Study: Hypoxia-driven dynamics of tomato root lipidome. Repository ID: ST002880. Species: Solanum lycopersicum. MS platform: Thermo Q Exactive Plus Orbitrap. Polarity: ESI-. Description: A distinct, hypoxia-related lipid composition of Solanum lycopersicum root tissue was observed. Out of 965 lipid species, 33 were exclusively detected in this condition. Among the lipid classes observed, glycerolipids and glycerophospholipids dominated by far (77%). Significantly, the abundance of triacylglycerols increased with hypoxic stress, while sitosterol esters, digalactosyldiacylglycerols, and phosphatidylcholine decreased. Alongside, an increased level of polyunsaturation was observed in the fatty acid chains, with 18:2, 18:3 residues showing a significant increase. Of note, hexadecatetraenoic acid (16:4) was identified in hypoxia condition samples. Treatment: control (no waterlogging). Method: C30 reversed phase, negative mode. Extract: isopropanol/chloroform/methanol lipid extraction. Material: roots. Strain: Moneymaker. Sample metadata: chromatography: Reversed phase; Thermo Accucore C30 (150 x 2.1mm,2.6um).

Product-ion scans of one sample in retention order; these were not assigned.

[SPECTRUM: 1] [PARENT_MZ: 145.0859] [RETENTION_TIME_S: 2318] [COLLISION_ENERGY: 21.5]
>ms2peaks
99.9244 (68)
100.9322 (824)
101.0594 (30)
101.9323 (96)
115.9194 (1000)
116.9194 (87)
116.9272 (58)
$$$$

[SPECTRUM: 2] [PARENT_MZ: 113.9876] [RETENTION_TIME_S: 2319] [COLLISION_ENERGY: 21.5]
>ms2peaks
68.9943 (807)
69.9976 (670)
71.0519 (226)
79.9169 (44)
97.9299 (1000)
113.9877 (160)
$$$$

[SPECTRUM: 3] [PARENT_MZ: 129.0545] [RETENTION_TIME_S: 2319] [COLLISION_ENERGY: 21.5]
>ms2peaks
56.9290 (133)
84.9372 (183)
85.0281 (417)
99.9244 (1000)
100.0201 (145)
101.0228 (212)
122.9282 (174)
129.0546 (152)
$$$$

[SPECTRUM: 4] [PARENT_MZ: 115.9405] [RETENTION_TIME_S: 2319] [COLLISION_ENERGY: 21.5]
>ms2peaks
99.9243 (1000)
$$$$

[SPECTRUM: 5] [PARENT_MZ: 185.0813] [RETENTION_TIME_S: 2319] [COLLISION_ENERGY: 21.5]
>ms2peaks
99.9244 (38)
116.9271 (24)
125.0959 (60)
140.8988 (683)
141.0909 (206)
156.8938 (1000)
185.0811 (109)
$$$$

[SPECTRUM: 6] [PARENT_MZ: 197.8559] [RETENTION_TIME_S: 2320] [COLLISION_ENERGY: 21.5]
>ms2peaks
99.9246 (52)
123.1071 (29)
153.0909 (44)
154.8947 (78)
178.1442 (32)
197.8558 (1000)
$$$$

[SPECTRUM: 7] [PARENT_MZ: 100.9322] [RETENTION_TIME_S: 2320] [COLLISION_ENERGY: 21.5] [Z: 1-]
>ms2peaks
99.9243 (245)
100.9246 (243)
100.9321 (1000)
100.9651 (7)
$$$$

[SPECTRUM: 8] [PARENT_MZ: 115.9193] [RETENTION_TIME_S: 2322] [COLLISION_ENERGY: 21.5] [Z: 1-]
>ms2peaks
70.9270 (20)
99.9243 (118)
115.9193 (1000)
$$$$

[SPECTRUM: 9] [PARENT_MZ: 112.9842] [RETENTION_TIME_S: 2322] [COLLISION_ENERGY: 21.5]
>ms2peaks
68.9942 (1000)
112.9842 (95)
$$$$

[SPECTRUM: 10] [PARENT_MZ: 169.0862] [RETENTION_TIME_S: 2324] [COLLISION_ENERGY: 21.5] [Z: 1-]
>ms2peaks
71.0486 (130)
97.0645 (42)
114.8589 (38)
123.0802 (50)
125.0597 (63)
125.0959 (1000)
126.1002 (39)
169.0860 (396)
$$$$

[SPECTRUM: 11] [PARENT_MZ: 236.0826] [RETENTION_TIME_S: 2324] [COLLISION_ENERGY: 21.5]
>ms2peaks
71.0861 (423)
87.9237 (81)
91.9300 (181)
103.9187 (295)
143.0541 (71)
145.9297 (111)
162.8916 (97)
174.0086 (257)
176.0243 (771)
178.0401 (1000)
190.9277 (183)
203.9405 (339)
204.9397 (331)
236.0831 (198)
$$$$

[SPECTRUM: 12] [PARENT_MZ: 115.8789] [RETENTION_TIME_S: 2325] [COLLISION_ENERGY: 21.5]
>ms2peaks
99.9243 (1000)
115.8829 (46)
$$$$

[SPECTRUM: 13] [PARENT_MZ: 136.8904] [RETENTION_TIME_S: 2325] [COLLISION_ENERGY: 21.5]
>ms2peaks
70.9058 (20)
74.9786 (21)
93.0331 (106)
117.0159 (20)
136.8905 (1000)
$$$$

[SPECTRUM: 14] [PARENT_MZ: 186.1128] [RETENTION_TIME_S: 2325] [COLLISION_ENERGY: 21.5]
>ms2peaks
109.1471 (28)
125.0958 (524)
142.8969 (314)
158.8919 (477)
186.1126 (1000)
$$$$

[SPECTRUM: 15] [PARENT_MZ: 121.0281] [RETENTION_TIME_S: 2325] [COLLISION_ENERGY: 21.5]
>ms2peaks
71.9878 (26)
88.9563 (27)
94.0284 (52)
121.0282 (1000)
$$$$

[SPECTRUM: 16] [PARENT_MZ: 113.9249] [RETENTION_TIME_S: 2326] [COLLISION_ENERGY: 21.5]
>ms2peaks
68.9942 (83)
69.9976 (90)
70.0284 (7)
85.1017 (7)
97.9298 (126)
113.9249 (1000)
$$$$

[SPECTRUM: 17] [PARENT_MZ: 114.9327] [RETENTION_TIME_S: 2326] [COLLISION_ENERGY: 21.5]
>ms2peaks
68.9942 (29)
97.9299 (100)
99.9243 (628)
114.9327 (1000)
$$$$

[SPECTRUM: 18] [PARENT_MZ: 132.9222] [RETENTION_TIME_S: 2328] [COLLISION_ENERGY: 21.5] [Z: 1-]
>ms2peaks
100.9322 (79)
115.9194 (1000)
116.9195 (41)
132.9222 (197)
$$$$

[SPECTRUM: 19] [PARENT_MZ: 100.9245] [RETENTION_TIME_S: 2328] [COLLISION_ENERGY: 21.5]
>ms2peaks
99.9243 (303)
100.9246 (265)
100.9322 (1000)
100.9625 (6)
$$$$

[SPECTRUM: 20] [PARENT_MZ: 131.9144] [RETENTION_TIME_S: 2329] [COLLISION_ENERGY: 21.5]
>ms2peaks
99.9243 (72)
100.9320 (65)
115.9194 (1000)
$$$$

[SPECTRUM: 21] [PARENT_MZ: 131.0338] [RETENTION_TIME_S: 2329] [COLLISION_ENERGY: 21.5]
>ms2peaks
85.0647 (47)
87.0435 (165)
98.9378 (76)
99.9244 (375)
113.9249 (1000)
131.0336 (75)
$$$$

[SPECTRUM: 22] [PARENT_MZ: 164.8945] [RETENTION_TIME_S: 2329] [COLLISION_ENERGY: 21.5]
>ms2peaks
96.9585 (51)
121.0281 (119)
121.0637 (39)
164.8952 (1000)
$$$$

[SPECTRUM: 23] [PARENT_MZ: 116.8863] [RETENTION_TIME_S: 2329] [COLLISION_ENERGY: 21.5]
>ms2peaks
73.0279 (56)
99.9244 (1000)
100.9244 (119)
$$$$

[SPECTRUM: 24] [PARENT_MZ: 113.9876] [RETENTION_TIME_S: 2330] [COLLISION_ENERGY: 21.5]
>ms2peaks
68.9942 (625)
69.9975 (598)
97.9299 (1000)
104.0526 (45)
113.9879 (89)
$$$$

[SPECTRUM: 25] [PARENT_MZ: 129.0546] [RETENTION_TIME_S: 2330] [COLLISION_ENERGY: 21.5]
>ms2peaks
71.0441 (162)
79.8939 (130)
84.9836 (196)
85.0281 (442)
99.9246 (1000)
101.0230 (178)
101.8545 (159)
102.0748 (165)
119.1040 (172)
$$$$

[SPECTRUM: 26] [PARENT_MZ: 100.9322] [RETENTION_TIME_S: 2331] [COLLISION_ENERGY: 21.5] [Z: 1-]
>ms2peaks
99.9243 (258)
100.8963 (5)
100.9246 (238)
100.9322 (1000)
100.9652 (8)
$$$$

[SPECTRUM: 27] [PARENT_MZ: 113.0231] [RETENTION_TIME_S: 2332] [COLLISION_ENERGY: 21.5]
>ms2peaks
68.9942 (1000)
$$$$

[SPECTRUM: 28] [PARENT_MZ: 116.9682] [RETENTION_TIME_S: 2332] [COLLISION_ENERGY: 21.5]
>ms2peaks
99.9243 (1000)
100.9246 (123)
116.9680 (70)
$$$$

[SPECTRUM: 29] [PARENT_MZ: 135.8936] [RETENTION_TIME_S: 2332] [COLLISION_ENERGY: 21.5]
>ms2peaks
71.0515 (231)
78.0374 (47)
95.9199 (49)
135.8936 (1000)
$$$$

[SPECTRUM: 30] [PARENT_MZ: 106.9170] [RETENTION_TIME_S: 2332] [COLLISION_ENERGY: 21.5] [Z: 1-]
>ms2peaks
65.9970 (158)
89.9243 (428)
91.1182 (125)
106.9172 (1000)
$$$$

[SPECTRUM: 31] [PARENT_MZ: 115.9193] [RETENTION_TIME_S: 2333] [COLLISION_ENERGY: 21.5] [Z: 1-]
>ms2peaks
70.9240 (7)
70.9281 (12)
99.9243 (118)
115.9193 (1000)
$$$$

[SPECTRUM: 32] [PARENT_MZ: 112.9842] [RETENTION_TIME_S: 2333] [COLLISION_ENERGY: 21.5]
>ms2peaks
68.9942 (1000)
112.9842 (96)
$$$$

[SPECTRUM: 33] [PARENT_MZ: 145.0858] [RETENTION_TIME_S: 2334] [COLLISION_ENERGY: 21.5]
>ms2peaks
83.0487 (21)
99.9244 (68)
100.9322 (843)
101.0591 (21)
101.9323 (100)
115.9193 (1000)
116.9194 (120)
116.9273 (33)
$$$$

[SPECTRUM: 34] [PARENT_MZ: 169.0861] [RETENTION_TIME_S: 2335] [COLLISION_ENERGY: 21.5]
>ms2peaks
71.0484 (76)
97.0642 (37)
125.0958 (1000)
126.0991 (45)
141.0905 (53)
169.0859 (406)
$$$$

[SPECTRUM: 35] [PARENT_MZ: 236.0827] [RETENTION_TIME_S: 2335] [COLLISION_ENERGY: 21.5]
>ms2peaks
54.9047 (76)
60.9737 (77)
91.9300 (169)
103.9188 (231)
135.9919 (101)
174.0091 (178)
176.0244 (817)
178.0401 (1000)
203.9407 (109)
204.9407 (207)
236.0829 (258)
$$$$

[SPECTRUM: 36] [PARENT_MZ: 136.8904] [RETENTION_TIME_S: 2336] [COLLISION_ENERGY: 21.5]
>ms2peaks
59.9727 (19)
67.1003 (20)
93.0331 (84)
116.0436 (18)
136.8905 (1000)
$$$$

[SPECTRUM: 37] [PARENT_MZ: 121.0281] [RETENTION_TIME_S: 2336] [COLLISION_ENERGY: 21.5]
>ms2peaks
58.6069 (28)
69.6251 (305)
69.6294 (149)
70.6315 (27)
88.7529 (34)
92.4966 (36)
94.0287 (45)
97.2650 (36)
103.6652 (29)
106.7381 (30)
108.1914 (33)
121.0282 (1000)
$$$$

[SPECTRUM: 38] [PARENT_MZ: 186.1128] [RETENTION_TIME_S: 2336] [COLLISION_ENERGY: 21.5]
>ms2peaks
99.9243 (42)
125.0960 (580)
136.0900 (30)
142.8970 (265)
143.9461 (30)
158.8921 (398)
186.1126 (1000)
$$$$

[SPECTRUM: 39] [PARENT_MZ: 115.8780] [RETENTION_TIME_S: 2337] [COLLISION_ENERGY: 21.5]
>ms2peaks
99.9243 (1000)
$$$$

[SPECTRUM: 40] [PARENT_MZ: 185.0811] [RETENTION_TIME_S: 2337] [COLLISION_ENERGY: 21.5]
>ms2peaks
96.9301 (34)
97.0643 (50)
99.9242 (87)
123.0802 (57)
125.0957 (91)
140.8987 (663)
141.0910 (309)
143.9914 (43)
155.0761 (36)
156.8938 (1000)
159.1361 (35)
185.0818 (249)
$$$$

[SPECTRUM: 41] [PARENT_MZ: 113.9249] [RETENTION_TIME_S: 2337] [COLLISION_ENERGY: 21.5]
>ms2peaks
68.9942 (75)
69.9976 (82)
70.8890 (44)
97.9298 (116)
103.0830 (7)
113.9249 (1000)
$$$$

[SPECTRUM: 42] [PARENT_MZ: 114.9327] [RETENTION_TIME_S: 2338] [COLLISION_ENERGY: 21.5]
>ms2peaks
68.9942 (32)
97.9300 (89)
99.9243 (685)
114.9327 (1000)
$$$$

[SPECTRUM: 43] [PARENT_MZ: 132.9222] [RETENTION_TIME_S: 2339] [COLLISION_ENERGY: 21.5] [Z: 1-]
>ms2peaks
100.9322 (84)
115.9193 (1000)
116.9197 (51)
132.9222 (184)
$$$$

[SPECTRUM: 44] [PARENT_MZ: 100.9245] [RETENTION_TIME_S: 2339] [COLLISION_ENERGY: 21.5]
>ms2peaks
99.9243 (290)
100.9011 (5)
100.9246 (260)
100.9322 (1000)
100.9664 (5)
$$$$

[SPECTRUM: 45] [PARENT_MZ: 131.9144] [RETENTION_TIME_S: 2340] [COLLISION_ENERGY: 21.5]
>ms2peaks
99.9243 (63)
100.9322 (67)
115.9193 (1000)
$$$$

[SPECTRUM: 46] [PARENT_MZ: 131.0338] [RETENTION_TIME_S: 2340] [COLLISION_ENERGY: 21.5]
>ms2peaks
71.0450 (113)
85.0643 (61)
87.0437 (192)
98.9378 (53)
99.9242 (286)
111.9335 (35)
113.9249 (1000)
131.0334 (80)
$$$$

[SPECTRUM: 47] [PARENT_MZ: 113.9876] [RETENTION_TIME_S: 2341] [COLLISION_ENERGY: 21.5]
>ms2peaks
58.0777 (44)
68.9942 (703)
69.9976 (535)
70.0277 (52)
97.9298 (1000)
113.9876 (139)
$$$$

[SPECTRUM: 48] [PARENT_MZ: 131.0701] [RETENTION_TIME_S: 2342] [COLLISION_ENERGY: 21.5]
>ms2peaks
85.0643 (102)
87.0436 (155)
98.9380 (57)
99.9243 (446)
113.0231 (54)
113.9248 (1000)
115.9507 (38)
131.0700 (145)
$$$$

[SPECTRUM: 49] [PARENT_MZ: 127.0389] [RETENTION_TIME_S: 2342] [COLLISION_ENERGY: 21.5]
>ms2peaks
83.0486 (1000)
122.8350 (309)
127.0388 (516)
$$$$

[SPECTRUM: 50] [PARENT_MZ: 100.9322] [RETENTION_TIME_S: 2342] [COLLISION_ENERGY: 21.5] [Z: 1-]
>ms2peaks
99.9243 (257)
100.9019 (7)
100.9246 (223)
100.9321 (1000)
100.9656 (7)
$$$$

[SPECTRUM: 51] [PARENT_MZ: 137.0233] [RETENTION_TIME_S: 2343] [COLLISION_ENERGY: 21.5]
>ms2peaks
65.9045 (153)
93.0330 (705)
137.0233 (1000)
$$$$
